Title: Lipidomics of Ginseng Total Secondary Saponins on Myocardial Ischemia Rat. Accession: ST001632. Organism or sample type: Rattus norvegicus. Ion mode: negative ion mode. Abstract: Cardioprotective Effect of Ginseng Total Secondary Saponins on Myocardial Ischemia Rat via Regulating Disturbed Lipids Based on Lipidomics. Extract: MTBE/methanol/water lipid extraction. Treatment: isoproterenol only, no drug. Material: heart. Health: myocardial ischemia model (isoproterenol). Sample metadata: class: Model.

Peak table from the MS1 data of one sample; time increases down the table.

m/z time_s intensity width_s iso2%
401.284 741 1.5e4 6 -
742.538 741 1.2e4 6 -
760.512 741 1.1e4 10 -
814.538 741 8.0e3 5 -
920.563 741 6.3e3 4 -
803.689 741 4.0e3 6 -
827.353 741 2.4e3 12 -
803.783 741 2.0e3 6 -
829.612 743 4.7e3 8 -
861.455 743 2.1e3 9 -
414.292 744 1.2e4 6 -
862.596 744 1.1e4 5 -
768.554 744 1.1e4 5 -
818.546 744 5.1e3 4 -
828.854 744 2.3e3 7 -
812.498 745 1.1e4 6 -
876.552 745 6.9e3 5 -
748.497 746 3.7e3 8 -
865.487 746 3.3e3 4 -
841.517 746 2.9e3 5 -
838.513 747 1.2e4 5 -
802.537 747 6.8e3 9 -
740.489 748 1.2e4 9 -
899.564 748 1.1e4 8 -
866.591 748 1.0e4 11 -
880.560 750 5.2e3 10 -
762.565 750 5.1e3 6 -
406.290 750 4.0e3 7 -
878.274 750 4.0e3 7 -
879.450 750 3.2e3 5 -
878.923 750 2.9e3 4 -
879.395 750 2.6e3 4 -
803.196 751 1.1e4 4 -
868.562 751 8.5e3 5 -
895.581 751 5.4e3 5 -
878.811 751 4.8e3 4 -
741.492 751 4.8e3 7 -
878.836 751 4.1e3 4 -
878.871 751 3.5e3 5 -
878.849 751 3.2e3 4 -
878.904 751 2.4e3 5 -
808.510 752 1.4e4 7 -
761.533 752 9.9e3 6 -
408.287 752 5.2e3 4 -
879.094 752 2.9e3 5 -
842.591 753 1.0e4 5 -
864.612 753 5.3e3 7 -
934.646 754 1.5e4 4 -
814.515 754 1.3e4 5 -
843.581 754 1.0e4 4 -
814.596 755 1.3e4 4 -
881.565 755 2.6e3 9 -
402.292 757 1.1e4 4 -
744.554 757 7.8e3 4 -
440.303 757 7.0e3 7 -
855.448 758 7.6e3 4 -
855.344 758 4.1e3 5 -
856.354 758 3.6e3 5 -
854.830 759 8.6e3 5 -
854.804 759 8.0e3 5 -
854.848 759 7.7e3 5 -
854.910 759 7.7e3 4 -
854.821 759 7.3e3 4 -
854.884 759 7.2e3 5 -
855.458 759 7.1e3 7 -
854.866 759 6.9e3 4 -
854.927 759 6.5e3 4 -
854.304 759 6.2e3 5 -
854.954 759 6.2e3 4 -
854.875 759 5.8e3 5 -
854.945 759 5.8e3 4 -
854.973 759 5.6e3 4 -
854.283 759 5.5e3 5 -
854.902 759 5.5e3 5 -
854.998 759 5.2e3 4 -
854.251 759 5.1e3 5 -
854.201 759 5.1e3 4 -
855.255 759 4.9e3 4 -
854.991 759 4.8e3 4 -
855.149 759 4.6e3 7 -
854.273 759 4.5e3 5 -
854.295 759 4.3e3 5 -
854.167 759 4.1e3 4 -
854.964 759 4.1e3 4 -
854.102 759 3.8e3 4 -
855.158 759 3.3e3 4 -
854.088 759 3.0e3 4 -
855.630 760 1.3e4 6 -
791.501 760 7.2e3 5 -
854.919 760 6.8e3 5 -
854.892 760 6.4e3 6 -
790.580 760 6.3e3 10 -
854.857 760 6.3e3 5 -
854.236 760 5.8e3 4 -
854.329 760 5.0e3 7 -
854.936 760 4.8e3 4 -
854.122 760 4.3e3 4 -
790.760 760 4.0e3 5 -
791.618 760 3.7e3 13 -
816.554 761 1.3e4 5 -
790.468 761 5.1e3 9 -
728.523 762 9.0e3 9 -
892.606 762 6.1e3 4 -
906.622 763 8.6e3 5 -
830.802 763 7.6e3 4 -
853.642 763 7.0e3 5 -
830.810 763 6.6e3 4 -
831.517 763 6.6e3 5 -
830.826 763 6.4e3 4 -
830.793 763 6.3e3 4 -
830.337 763 6.0e3 4 -
830.878 763 6.0e3 6 -
830.223 763 4.7e3 6 -
830.245 763 4.5e3 5 -
777.611 764 1.2e4 4 -
771.573 764 7.6e3 6 -
608.525 765 1.2e4 4 -
830.115 765 3.8e3 7 -
829.533 766 6.8e3 10 -
766.237 767 5.8e3 8 -
766.095 767 3.0e3 8 -
767.595 767 1.4e4 5 -
814.560 767 1.4e4 6 -
766.761 767 1.0e4 4 -
766.796 767 8.4e3 5 -
584.526 767 8.1e3 5 -
767.662 767 8.0e3 4 -
766.839 767 7.0e3 4 -
766.833 767 6.7e3 5 -
766.251 767 6.5e3 5 -
766.215 767 6.4e3 4 -
766.882 767 6.4e3 6 -
766.271 767 6.4e3 5 -
766.853 767 6.3e3 4 -
766.889 767 6.2e3 5 -
766.861 767 5.9e3 5 -
766.867 767 5.9e3 4 -
766.194 767 5.7e3 6 -
766.258 767 5.2e3 5 -
766.131 767 5.1e3 4 -
766.934 767 5.0e3 4 -
766.201 767 4.4e3 4 -
767.155 767 4.0e3 8 -
766.974 767 3.8e3 5 -
765.534 767 3.8e3 4 -
766.167 767 3.8e3 4 -
767.167 767 3.7e3 4 -
766.088 767 3.5e3 5 -
766.013 767 3.5e3 8 -
766.117 767 3.3e3 4 -
765.951 767 3.2e3 5 -
766.209 767 3.2e3 7 -
767.912 767 3.1e3 4 -
765.977 767 2.7e3 4 -
767.588 768 1.3e4 6 -
766.293 768 8.2e3 5 -
766.243 768 7.4e3 4 -
866.627 768 7.3e3 7 -
766.825 768 7.3e3 5 -
766.279 768 7.1e3 4 -
767.402 768 6.8e3 4 -
766.264 768 6.5e3 4 -
766.846 768 5.9e3 4 -
766.181 768 5.7e3 4 -
766.953 768 5.6e3 4 -
766.875 768 4.8e3 5 -
767.124 768 4.8e3 5 -
766.103 768 4.6e3 4 -
767.032 768 4.1e3 4 -
766.155 768 4.0e3 5 -
765.886 768 3.7e3 4 -
767.094 768 3.3e3 4 -
829.579 769 4.7e3 7 -
766.141 769 3.1e3 6 -
762.508 769 2.7e3 6 -
743.516 770 9.3e3 4 -
441.311 771 7.4e3 5 -
740.492 771 7.1e3 7 -
427.295 771 2.7e3 8 -
806.568 772 1.1e4 5 -
866.590 773 1.0e4 13 -
805.533 773 4.1e3 8 -
826.499 773 4.0e3 7 -
754.568 774 6.6e3 7 -
713.473 775 4.7e3 7 -
772.585 776 1.5e4 6 -
877.214 776 1.1e4 4 -
832.835 776 7.2e3 4 -
832.874 776 5.5e3 5 -
832.359 776 5.4e3 6 -
832.221 776 4.8e3 5 -
832.973 776 4.5e3 7 -
833.757 776 4.4e3 5 -
832.292 776 4.1e3 5 -
832.960 776 3.5e3 4 -
849.595 777 1.2e4 5 -
832.857 777 6.5e3 4 -
832.317 777 6.2e3 5 -
831.966 777 4.3e3 5 -
832.924 777 4.2e3 4 -
